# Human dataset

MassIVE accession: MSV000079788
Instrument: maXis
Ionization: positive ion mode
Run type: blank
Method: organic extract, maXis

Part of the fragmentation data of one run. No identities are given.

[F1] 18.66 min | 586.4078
strong (>30%): 121.058 131.063 133.078 136.161 137.051 148.046 168.964 177.098 187.940 193.877 203.166 221.122 226.079 242.945 243.213 247.099 283.236 307.221 316.944 357.227 373.964 415.225 475.962 483.226 530.525 584.340 584.546 586.406

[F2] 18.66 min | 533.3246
strong (>30%): 533.324
medium (5-30%): 531.255 531.310
weak (<5%): 165.079 168.964 186.118 199.062 199.138 204.020 232.017 232.993 265.890 275.149 306.177 311.139 321.297 324.867 363.080 365.134 366.137 370.263 381.127 382.128 411.235 457.191 479.328 487.171 530.386

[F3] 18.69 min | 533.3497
strong (>30%): 533.350
medium (5-30%): 147.114 254.188 291.957 303.224 363.146 365.156 381.147 393.299 531.384 531.442
weak (<5%): 122.100 137.153 145.966 146.058 173.135 255.115 256.994 287.950 298.202 303.133 329.167 347.157 373.789 403.208 455.251 505.671 508.348

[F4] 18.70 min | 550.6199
strong (>30%): 550.621
medium (5-30%): 381.148 547.372 548.377
weak (<5%): 119.087 145.100 164.984 193.013 288.304 293.209 296.328 298.341 299.343 305.136 326.335 349.138 352.116 380.141 382.154 383.149 387.120 446.188 464.310 489.925 535.476 547.482 547.560 548.605

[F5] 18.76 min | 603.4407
strong (>30%): 603.438
medium (5-30%): 125.093 137.137 141.993 155.077 171.173 177.107 181.057 183.004 184.980 218.137 221.225 266.980 268.290 295.263 309.276 324.219 326.155 391.183 490.294 520.381 559.464 565.849 585.416 600.528 601.295 601.354 601.471

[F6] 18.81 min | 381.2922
strong (>30%): 109.059 111.086 128.102 163.147 170.084 172.112 173.133 184.984 193.129 199.027 208.064 209.072 211.045 214.251 224.139 241.188 253.084 277.214 285.255 300.811 302.305 313.216 323.219 329.179 332.926 337.212 366.349 379.237

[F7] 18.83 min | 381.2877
strong (>30%): 150.110 214.244 338.331 381.283
medium (5-30%): 91.050 109.099 114.090 135.108 142.119 163.112 171.090 175.146 177.109 178.118 182.061 186.217 196.066 219.189 235.194 262.087 264.794 282.265 284.041 325.166 332.201 340.359 363.327 379.236

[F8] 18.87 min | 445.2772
strong (>30%): 445.278
medium (5-30%): 277.085 293.082 443.224 443.262
weak (<5%): 119.056 134.960 143.003 149.010 149.117 155.026 184.878 186.099 189.038 196.855 215.030 219.180 237.170 245.171 294.103 332.234 353.098 365.117 376.030 388.265 409.889 432.474 443.343

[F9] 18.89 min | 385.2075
strong (>30%): 87.922 125.089 133.074 133.919 143.119 149.038 160.974 161.117 163.139 170.993 171.056 198.990 207.196 213.001 213.896 215.255 222.110 237.190 268.247 303.097 321.302 325.093 339.031 339.225 341.263 346.124 382.353 383.416

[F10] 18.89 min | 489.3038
strong (>30%): 489.303
medium (5-30%): 275.045 321.111 337.105
weak (<5%): 105.062 120.070 130.148 149.123 151.086 197.118 222.828 241.109 252.118 283.077 302.253 317.993 322.113 323.104 323.275 327.198 353.115 378.855 386.718 475.356 477.208 487.255 487.285 487.403

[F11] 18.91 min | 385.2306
strong (>30%): 98.100 111.048 121.065 123.075 125.092 133.102 141.127 147.110 153.124 167.088 170.154 179.111 184.080 185.114 185.142 187.105 215.073 222.885 231.076 233.080 286.744 311.243 313.101 325.192 348.352 370.268 382.434 383.313

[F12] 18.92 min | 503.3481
strong (>30%): 337.124 503.349
medium (5-30%): 501.335
weak (<5%): 135.121 136.983 147.109 162.913 184.207 184.889 197.024 198.187 236.061 261.139 267.108 271.208 291.116 311.285 329.266 335.122 338.127 357.009 358.249 371.253 392.899 468.305 500.306 501.257 501.431

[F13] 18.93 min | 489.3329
strong (>30%): 489.332
medium (5-30%): 321.129 336.118 337.122 434.355 486.358 487.348 487.456
weak (<5%): 116.055 163.119 170.944 186.909 199.080 203.125 213.946 305.164 310.174 321.089 332.081 338.129 354.052 372.267 373.219 388.040 432.311 447.280 487.275 487.311

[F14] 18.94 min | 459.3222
strong (>30%): 459.322
medium (5-30%): 293.098
weak (<5%): 152.036 153.114 154.955 165.166 169.155 172.083 184.888 184.987 212.822 218.188 253.055 259.980 294.097 302.962 311.295 363.675 379.252 393.304 400.332 429.423 439.383 449.124 456.326 456.422 457.223 457.308

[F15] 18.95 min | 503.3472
strong (>30%): 503.347
medium (5-30%): 337.126
weak (<5%): 139.114 149.022 149.054 149.131 155.007 222.891 234.164 243.236 268.891 275.183 280.317 311.291 313.079 336.117 338.132 352.112 353.109 386.217 408.162 434.422 457.340 475.067 484.257 484.327 501.336 501.411

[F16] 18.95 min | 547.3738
strong (>30%): 298.341 547.373
medium (5-30%): 296.327 381.150
weak (<5%): 46.903 128.071 133.087 144.075 177.081 193.013 209.037 226.981 227.191 278.862 283.167 365.300 380.144 382.152 386.248 435.184 487.495 503.320 526.773 544.380 544.419 545.297 545.453 545.494

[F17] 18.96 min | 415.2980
strong (>30%): 415.299
medium (5-30%): 249.074
weak (<5%): 97.090 102.083 116.049 145.086 155.064 159.994 170.996 172.113 172.794 180.920 184.890 187.108 193.121 196.174 203.086 256.916 259.071 259.202 267.057 302.272 329.934 341.229 369.271 374.099 399.264 409.796

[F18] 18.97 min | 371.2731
strong (>30%): 371.274
medium (5-30%): 90.916 107.087 111.052 124.083 136.119 145.911 147.064 183.116 191.211 202.200 205.051 231.161 233.072 239.184 251.150 255.163 255.224 268.267 270.106 283.071 283.260 284.265 286.997 325.332 327.077 354.883 369.311

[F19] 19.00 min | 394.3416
strong (>30%): 394.339
medium (5-30%): 134.094 323.255
weak (<5%): 97.099 106.063 118.068 118.102 126.127 130.952 134.034 135.098 140.002 140.984 149.021 159.877 165.130 185.005 186.987 187.019 208.112 316.194 322.242 324.260 326.212 340.151 369.275 379.303 380.056

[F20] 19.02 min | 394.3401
strong (>30%): 394.339
medium (5-30%): 134.095 135.097
weak (<5%): 53.051 95.087 114.973 131.084 149.021 154.988 155.036 155.068 164.900 167.036 170.993 177.118 184.981 193.045 195.061 213.009 251.167 312.810 322.247 322.292 323.255 325.257 341.039 349.191 392.325

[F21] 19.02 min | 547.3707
strong (>30%): 547.369
medium (5-30%): 296.326 298.342 381.148 382.152
weak (<5%): 137.026 149.130 159.962 163.036 210.196 255.231 265.245 268.001 270.238 299.341 305.134 311.802 365.148 371.172 381.196 419.197 432.119 488.322 502.230 516.568 545.348 545.387 545.472

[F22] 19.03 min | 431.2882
strong (>30%): 431.288
medium (5-30%): 111.093 277.096 311.285 376.302 405.413 429.273
weak (<5%): 61.992 110.086 121.097 135.041 135.925 146.073 148.035 149.024 151.043 151.091 159.972 169.035 187.128 231.086 248.828 249.073 251.094 295.930 323.210 366.275 407.734

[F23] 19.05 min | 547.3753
strong (>30%): 547.374
medium (5-30%): 298.344 381.151
weak (<5%): 150.097 158.964 177.045 178.113 199.109 205.191 206.897 212.049 287.695 296.327 299.345 354.894 361.319 379.157 382.156 383.152 394.296 437.200 449.256 456.154 489.329 519.813 539.636 542.682 545.356

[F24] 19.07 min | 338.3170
strong (>30%): 100.069 107.079 109.093 111.074 114.085 121.093 128.096 135.106 142.113 149.121 163.136 303.285 321.291
medium (5-30%): 95.078 97.059 97.093 111.110 123.108 125.087 139.102 156.128 167.131 170.143 177.151 191.160 205.180 296.310 338.315

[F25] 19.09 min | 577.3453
strong (>30%): 577.347
medium (5-30%): 169.157 170.001 191.928 251.118 276.245 332.205 349.106 359.303 385.834 409.155 410.155 425.152 426.146 519.874 574.372 574.786 575.294 575.408
weak (<5%): 198.037 211.203 311.160 349.656 350.768 371.795 434.863 519.285 543.249

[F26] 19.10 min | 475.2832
strong (>30%): 475.284
medium (5-30%): 337.105 473.268
weak (<5%): 95.078 136.996 140.023 168.025 189.859 195.912 200.992 217.059 231.071 245.123 267.922 271.087 272.060 306.087 307.087 314.250 321.116 346.205 348.245 349.656 398.315 424.768 429.315 470.953 473.739

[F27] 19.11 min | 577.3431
strong (>30%): 577.345
medium (5-30%): 144.067 158.950 185.199 230.872 231.201 239.215 268.153 281.254 283.242 310.906 338.924 381.121 386.213 395.088 410.160 411.913 423.115 424.141 425.148 426.157 435.225 441.697 478.797 491.260 575.257 575.342 575.401

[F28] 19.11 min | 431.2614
strong (>30%): 431.261
medium (5-30%): 203.023 248.251 277.087 293.082 311.262 376.270 428.352 429.244
weak (<5%): 121.092 126.014 134.034 141.098 152.028 158.035 162.975 180.960 188.052 204.985 212.152 253.104 282.843 292.070 304.236 330.918 396.164 417.946 429.197

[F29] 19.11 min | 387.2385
strong (>30%): 387.240
medium (5-30%): 119.946 147.101 150.062 156.959 163.105 170.877 170.981 184.880 188.126 191.002 194.995 207.869 214.786 216.041 218.129 226.047 233.073 249.066 294.763 296.907 297.211 307.922 316.948 345.074 345.831 359.820 385.224

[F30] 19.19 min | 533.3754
strong (>30%): 533.376
medium (5-30%): 318.798 365.169 379.986 381.162 382.158 408.800 432.219 469.433 531.342
weak (<5%): 179.098 187.032 189.145 200.956 271.806 273.099 276.271 300.862 310.822 320.015 324.772 335.190 343.200 417.725 443.223 469.799 499.341 528.979
